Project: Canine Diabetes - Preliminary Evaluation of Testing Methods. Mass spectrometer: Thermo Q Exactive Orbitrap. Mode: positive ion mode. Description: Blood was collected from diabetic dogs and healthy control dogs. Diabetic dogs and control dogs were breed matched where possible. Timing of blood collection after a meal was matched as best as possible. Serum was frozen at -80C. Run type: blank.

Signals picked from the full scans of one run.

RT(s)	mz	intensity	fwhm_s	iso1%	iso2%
871	273.1838	1.0e5	3	-	-
871	91.0083	3.3e5	6	-	-
871	271.2259	9.3e4	4	-	-
871	262.1430	4.0e5	2	19	-
871	92.5031	2.5e5	1	-	-
871	341.2653	1.1e5	2	-	-
871	319.2830	7.9e4	2	-	-
872	89.0081	5.6e5	3	-	-
872	78.9987	1.1e5	9	-	-
872	101.5087	1.6e5	105	-	-
872	336.3094	7.9e4	3	-	-
872	98.9609	7.0e4	5	-	-
872	444.3365	6.8e4	7	-	-
873	570.4562	1.6e5	5	41	-
873	93.5030	9.3e4	35	-	-
873	89.0081	5.7e5	2	-	-
873	92.0064	1.3e5	5	-	-
873	110.9892	2.9e5	9	-	-
873	207.1738	8.2e4	3	-	-
873	120.0554	7.4e4	5	-	-
873	221.1530	1.6e5	2	-	-
873	121.0151	8.4e4	2	-	-
874	468.3883	1.1e5	3	-	-
874	114.5180	9.7e4	7	-	-
874	283.2623	4.5e5	3	19	-
875	89.0081	5.9e5	1	-	-
875	70.9910	1.6e5	5	-	-
875	183.1012	8.2e4	7	-	-
875	343.1530	4.2e5	3	25	-
875	102.0657	1.1e5	5	-	-
875	339.1569	9.1e4	3	-	-
875	360.1795	2.8e5	2	24	-
876	102.0658	8.8e4	1	-	-
876	198.0168	7.7e4	13	-	-
876	92.5032	2.9e5	13	-	-
876	91.0055	1.3e5	4	-	-
877	526.4304	2.8e5	6	-	-
877	111.0537	1.5e5	2	-	-
877	239.2000	8.8e4	11	-	-
877	89.0081	5.6e5	6	-	-
877	403.2469	1.8e5	7	-	-
877	527.4339	7.7e4	5	-	-
878	110.9896	3.1e5	10	-	-
878	443.2396	1.3e5	7	-	-
878	131.4945	7.8e4	23	-	-
879	429.3178	1.2e5	3	-	-
879	424.3625	2.4e5	3	29	-
879	111.1420	9.6e4	4	-	-
879	70.9910	1.6e5	1	-	-
879	110.8972	9.1e4	6	-	-
880	92.0061	1.0e5	1	-	-
881	91.0084	3.6e5	6	-	-
881	465.3777	7.1e4	4	-	-
881	482.4043	4.7e5	7	35	-
881	89.0081	5.1e5	2	-	-
881	487.3596	1.3e5	7	-	-
881	92.0059	1.0e5	2	-	-
881	197.1896	8.0e4	4	-	-
881	212.0524	1.1e5	3	-	-
882	112.0502	1.2e5	24	-	-
882	81.5204	6.1e5	4	-	-
882	111.9870	1.2e5	24	-	-
882	91.0541	6.9e4	3	-	-
882	275.2574	2.2e5	3	19	-
882	614.4818	6.8e4	4	-	-
882	313.1425	6.0e5	2	23	-
882	209.0691	4.5e5	2	27	-
882	301.1402	4.2e5	2	16	-
882	297.2398	2.7e5	3	21	-
882	208.0688	1.8e5	3	27	-
882	335.1244	1.4e5	2	-	-
882	299.2573	1.4e5	9	-	-
882	220.5959	1.1e5	2	-	-
882	201.5512	1.1e5	2	-	-
882	114.5181	9.2e4	6	-	-
883	230.5797	3.3e5	2	26	-
883	190.0495	1.9e5	2	-	-
883	210.0665	1.6e5	2	35	-
883	207.5705	9.6e4	2	-	-
883	92.0063	8.3e4	1	-	-
883	857.2020	6.7e4	14	-	-
883	102.0658	1.2e5	12	-	-
883	70.9910	1.8e5	12	-	-
884	89.0081	5.1e5	2	-	-
884	380.3360	4.6e5	3	22	-
884	228.2316	3.7e5	3	14	-
884	91.0084	3.3e5	6	-	-
884	385.2915	2.5e5	2	24	-
884	363.3093	1.7e5	2	-	-
884	138.5410	1.1e5	28	-	-
884	855.2020	1.1e5	17	-	-
884	92.0063	8.9e4	3	-	-
884	852.2495	1.6e5	22	-	-
884	83.0409	8.0e4	22	-	-
884	256.2991	4.0e5	9	20	-
885	110.9900	2.9e5	11	-	-
885	374.3619	7.2e4	3	-	-
885	119.0601	7.0e4	5	-	-
885	209.1895	6.6e4	4	-	-
886	850.2502	2.4e5	23	-	-
886	421.3511	1.4e5	6	-	-
886	444.3367	8.0e4	5	-	-
886	570.4559	9.5e4	5	-	-
886	92.5031	2.6e5	1	-	-
886	853.2483	9.4e4	20	-	-
887	443.3332	3.3e5	7	-	-
887	92.0063	1.1e5	3	-	-
887	81.5204	6.0e5	5	-	-
887	89.0081	5.0e5	3	-	-
887	134.0708	7.5e4	5	-	-
887	287.3130	7.4e4	3	-	-
888	286.3096	3.6e5	4	-	-
888	336.3097	6.0e5	3	19	-
888	319.2832	2.8e5	2	-	-
888	466.1282	1.3e5	3	-	-
888	271.2259	8.8e4	3	-	-
888	856.2043	7.4e4	13	-	-
888	90.5258	6.1e5	4	-	-
888	341.2653	4.6e5	2	22	-
888	483.1547	1.4e5	2	34	-
889	167.0549	1.2e5	2	-	-
889	224.0628	7.6e4	2	-	-
889	223.0626	4.4e5	2	-	-
889	297.0815	3.0e5	2	23	15
889	371.1002	2.7e5	2	34	18
889	149.0446	1.9e5	2	-	-
889	190.0709	5.1e5	2	-	-
889	209.1894	6.7e4	2	-	-
889	92.5031	2.7e5	5	-	-
889	102.0658	1.0e5	4	-	-
890	177.1131	8.7e4	4	-	-
890	114.5178	8.5e4	5	-	-
890	89.0081	5.8e5	3	-	-
890	91.0083	2.9e5	2	-	-
890	400.3107	1.3e5	5	-	-
890	526.4307	1.3e5	4	-	-
890	142.5259	7.0e4	2	-	-
890	81.5204	5.1e5	1	-	-
890	377.3250	3.5e5	7	25	-
890	92.0062	1.1e5	2	-	-
891	399.3069	5.2e5	6	-	-
891	851.2512	1.9e5	21	-	-
891	84.0575	1.4e5	68	-	-
891	111.0532	2.1e5	6	-	-
892	924.2677	9.4e4	11	85	-
892	384.3332	8.9e4	15	-	-
892	114.5179	6.9e4	1	-	-
892	81.5204	5.2e5	2	-	-
892	92.0062	1.1e5	3	-	-
892	289.2728	9.2e4	7	-	-
892	71.0851	8.6e4	1	-	-
892	311.2548	1.4e5	7	-	-
892	81.0447	1.2e5	77	-	-
892	111.9857	1.1e5	4	-	-
893	83.0396	9.8e4	1	-	-
893	92.5032	3.0e5	4	-	-
893	84.0574	2.2e5	1	-	-
893	89.0081	4.9e5	3	-	-
893	90.5258	5.9e5	2	-	-
893	453.2417	6.9e4	5	-	-
893	71.0853	2.8e5	1	-	-
893	129.5242	8.5e4	2	-	-
893	86.0962	6.8e4	2	-	-
894	91.0084	3.1e5	7	-	-
894	304.2981	3.2e5	3	-	-
894	286.9052	1.3e5	68	-	-
894	98.9608	8.1e4	1	-	-
894	211.1694	7.9e4	3	-	-
894	275.2571	2.5e5	3	-	-
894	618.5998	9.5e4	2	-	-
894	71.0853	3.9e5	1	-	-
894	84.0574	2.8e5	3	-	-
895	121.0231	3.7e5	5	-	-
895	297.2409	2.1e5	3	-	-
895	258.9109	1.1e5	12	-	-
895	333.2983	3.6e5	8	-	-
895	574.5750	2.0e5	4	-	-
895	85.1008	1.2e5	3	-	-
895	114.5180	1.0e5	1	-	-
895	122.0219	8.3e4	1	-	-
895	81.5204	5.1e5	2	-	-
895	356.2844	1.4e5	9	-	-
895	239.2363	9.1e4	12	-	-
895	92.5031	2.9e5	1	-	-
895	245.2944	2.3e5	5	-	-
895	237.0193	7.8e4	3	-	-
895	71.0853	3.4e5	2	-	-
895	70.9910	1.7e5	6	-	-
895	101.5086	1.6e5	3	-	-
896	90.5258	5.4e5	3	-	-
896	89.0080	5.3e5	2	-	-
896	110.9873	2.0e5	1	-	-
896	90.0082	1.2e5	1	-	-
896	71.0829	8.3e4	2	-	-
896	297.9423	6.9e4	1	-	-
896	355.2806	5.6e5	10	-	-
896	575.5775	7.7e4	1	-	-
896	81.5203	4.4e5	2	-	-
896	101.0112	6.7e4	3	-	-
896	85.1008	1.1e5	2	-	-
896	140.0680	7.9e4	1	-	-
896	114.5180	1.0e5	2	-	-
897	334.3027	8.4e4	5	-	-
897	120.5271	7.7e4	3	-	-
897	117.0278	6.7e4	2	-	-
897	108.5176	2.0e5	10	-	-
897	151.0966	1.1e5	5	-	-
897	77.9986	7.9e4	1	-	-
897	152.0465	1.6e5	7	-	-
897	83.0403	1.5e5	3	-	-
897	243.1871	1.1e5	2	-	-
897	459.2391	6.9e4	3	-	-
897	90.5258	5.2e5	8	-	-
897	299.2563	2.6e5	2	25	-
897	131.0221	1.2e5	3	-	-
898	89.0080	5.5e5	2	-	-
898	153.0442	8.3e4	2	-	-
898	81.5203	4.5e5	1	-	-
898	92.5031	2.9e5	3	-	-
898	71.0853	1.8e5	2	-	-
898	184.4846	7.6e4	1	-	-
898	85.1008	7.5e4	1	-	-
898	108.0808	7.2e4	2	-	-
898	213.1842	6.9e4	2	-	-
898	853.2459	7.0e4	1	-	-
898	97.0760	3.5e5	305	-	-
898	70.9909	1.7e5	2	-	-
898	92.0063	1.3e5	5	-	-
898	83.0814	1.1e5	3	-	-
898	185.1532	8.9e4	32	-	-
899	81.5204	4.5e5	3	-	-
899	91.0083	3.2e5	4	-	-
899	91.0054	1.5e5	4	-	-
899	111.9874	1.1e5	2	-	-
899	438.3775	2.3e5	6	-	-
899	167.1063	6.8e4	3	-	-
900	120.0554	7.6e4	1	-	-
900	111.0662	7.3e4	1	-	-
900	193.5036	7.3e4	1	-	-
900	90.0082	7.2e4	4	-	-
900	111.1424	9.9e4	1	-	-
900	131.4945	7.0e4	4	-	-
900	81.0447	1.3e5	18	-	-
900	114.5180	1.1e5	2	-	-
900	443.3332	1.1e5	6	23	-
901	89.0081	4.9e5	3	-	-
901	241.2151	1.1e5	10	-	-
901	102.0659	1.7e5	11	-	-
901	111.0540	9.0e4	2	-	-
901	439.3810	7.2e4	3	-	-
902	306.2996	7.9e4	4	-	-
902	81.5203	4.8e5	1	-	-
902	311.2544	2.0e5	5	-	-
902	198.0165	6.6e4	5	-	-
902	199.1687	5.8e5	3	15	-
902	92.5030	2.8e5	1	-	-
902	111.1163	2.2e5	3	-	-
902	84.0574	1.7e5	1	-	-
902	129.1273	7.6e4	4	-	-
902	403.2315	2.2e5	2	-	-
902	111.9857	1.1e5	7	-	-
902	131.4922	6.9e4	7	-	-
902	281.9131	6.6e4	5	-	-
903	70.9910	1.7e5	4	-	-
903	84.0575	1.5e5	1	-	-
903	289.2726	1.4e5	7	-	-
903	425.2140	1.2e5	2	-	-
903	107.0701	7.7e4	5	-	-
903	125.9858	7.4e4	6	-	-
904	111.9858	1.1e5	8	-	-
904	92.0063	9.3e4	1	-	-
904	131.4929	7.3e4	15	-	-
904	89.0081	4.9e5	5	-	-
904	110.9887	2.9e5	25	-	-
904	301.2158	1.0e5	2	-	-
904	196.4934	7.8e4	6	-	-
904	283.2622	1.1e5	6	-	-
905	84.0575	1.3e5	3	-	-
905	299.2569	1.8e5	3	25	-
905	90.5258	4.2e5	41	-	-
905	92.5031	2.5e5	4	-	-
906	92.0062	1.0e5	2	-	-
906	377.3250	1.0e5	7	-	-
906	395.3551	8.1e4	7	-	-
906	149.0228	2.0e5	4	-	-
906	111.1422	8.8e4	3	-	-
907	349.1998	3.9e5	2	20	-
907	91.0082	3.0e5	1	-	-
907	366.2263	2.4e5	2	22	-
907	99.0137	1.3e5	15	-	-
907	371.1817	5.5e5	2	24	-
907	102.0658	1.2e5	5	-	-
907	111.0534	1.8e5	1	-	-
907	70.9910	1.7e5	4	-	-
907	250.1771	6.8e4	33	-	-
908	103.9550	1.2e5	33	-	-
908	114.5179	1.0e5	3	-	-
908	300.2887	3.0e5	3	18	-
908	83.0408	7.1e4	28	-	-
908	482.4038	6.7e4	4	-	-
909	81.5204	4.1e5	1	-	-
909	84.0575	1.3e5	3	-	-
909	351.3284	7.5e4	7	-	-
909	102.0657	1.1e5	1	-	-
910	81.5204	4.0e5	3	-	-
910	88.5089	8.3e4	19	-	-
910	89.0081	4.5e5	3	-	-
910	280.2625	1.1e5	2	-	-
910	137.0371	1.0e5	3	-	-
910	92.0063	8.5e4	4	-	-
911	70.9909	1.6e5	2	-	-
911	108.0807	6.7e4	11	-	-
911	114.5181	9.0e4	5	-	-
912	125.0959	4.8e5	2	10	-
912	443.2394	4.3e5	2	26	-
912	143.1062	1.4e5	4	-	-
912	403.2471	1.1e5	2	37	-
912	92.0062	8.8e4	1	-	-
912	90.0083	7.1e4	2	-	-
912	438.2840	2.7e5	2	30	-
912	89.0081	4.4e5	1	-	-
913	111.0535	2.0e5	3	-	-
913	81.5204	4.0e5	1	-	-
914	424.3047	1.6e5	2	32	-
914	91.0084	3.0e5	2	-	-
914	438.3777	7.5e4	4	-	-
914	102.0658	1.0e5	5	-	-
914	429.2602	4.0e5	2	27	-
914	92.0062	1.2e5	3	-	-
914	273.1290	7.2e4	2	-	-
915	84.0575	1.5e5	7	-	-
915	81.0447	1.2e5	3	-	-
915	91.0084	3.5e5	5	-	-
915	110.9905	2.9e5	5	-	-
915	70.9910	1.6e5	6	-	-
915	91.0055	1.4e5	5	-	-
916	102.0657	1.2e5	5	-	-
916	81.5204	3.3e5	4	-	-
917	338.3406	2.1e5	4	24	-
917	378.3332	1.2e5	2	-	-
917	356.3511	2.9e5	2	29	-
917	74.0600	2.8e5	7	-	-
918	93.5030	8.9e4	8	-	-
918	211.2052	6.6e4	5	-	-
918	89.0081	4.8e5	2	-	-
919	70.9909	1.6e5	1	-	-
919	110.8967	9.8e4	3	-	-
919	111.0537	1.7e5	2	-	-
919	92.5031	2.8e5	16	-	-
919	111.1422	1.2e5	3	-	-
919	101.0114	7.1e4	7	-	-
919	89.0081	4.9e5	1	-	-
920	394.3520	1.2e5	5	-	-
920	91.0084	3.5e5	2	-	-
920	92.0063	1.1e5	4	-	-
920	89.0081	4.6e5	5	-	-
920	399.3068	7.1e4	3	-	-
920	102.0658	9.1e4	1	-	-
921	81.5204	3.1e5	2	-	-
921	70.9910	1.6e5	1	-	-
921	81.5204	3.1e5	1	-	-
921	356.3512	2.6e5	3	25	-
921	84.0575	1.4e5	17	-	-
921	437.2304	7.7e4	3	-	-
922	228.2317	7.9e4	4	-	-
922	378.3332	1.1e5	2	-	-
922	776.2301	9.0e4	9	61	-
923	70.9909	1.7e5	1	-	-
923	92.5031	2.8e5	2	-	-
923	93.5029	7.9e4	1	-	-
923	91.0083	2.9e5	2	-	-
923	91.0054	1.4e5	2	-	-
924	114.5182	9.6e4	17	-	-
925	92.0063	1.1e5	5	-	-
925	92.5031	3.1e5	8	-	-
925	355.2809	1.0e5	4	30	-
925	111.1424	8.7e4	1	-	-
925	119.0853	7.7e4	2	-	-
925	81.5204	3.4e5	4	-	-
925	350.3255	1.6e5	3	-	-
925	113.0704	1.1e5	1	-	-
925	89.0081	4.5e5	4	-	-
926	91.0084	3.0e5	3	-	-
926	628.1935	1.1e5	10	-	-
926	102.0658	1.1e5	3	-	-
926	70.9910	1.7e5	4	-	-
927	92.0062	1.2e5	2	-	-
927	110.9896	3.1e5	20	-	-
927	111.0533	2.0e5	4	-	-
927	537.1635	6.7e4	15	-	-
927	225.0905	7.1e4	3	-	-
928	279.1583	2.6e5	5	-	-
928	149.0228	1.8e5	5	-	-
928	111.9868	1.2e5	36	-	-
929	429.2602	1.6e5	4	29	-
929	407.2780	1.7e5	3	-	-
929	70.9910	1.4e5	2	-	-
929	251.0459	6.6e4	2	-	-
929	91.0084	3.3e5	6	-	-
929	92.0064	1.0e5	3	-	-
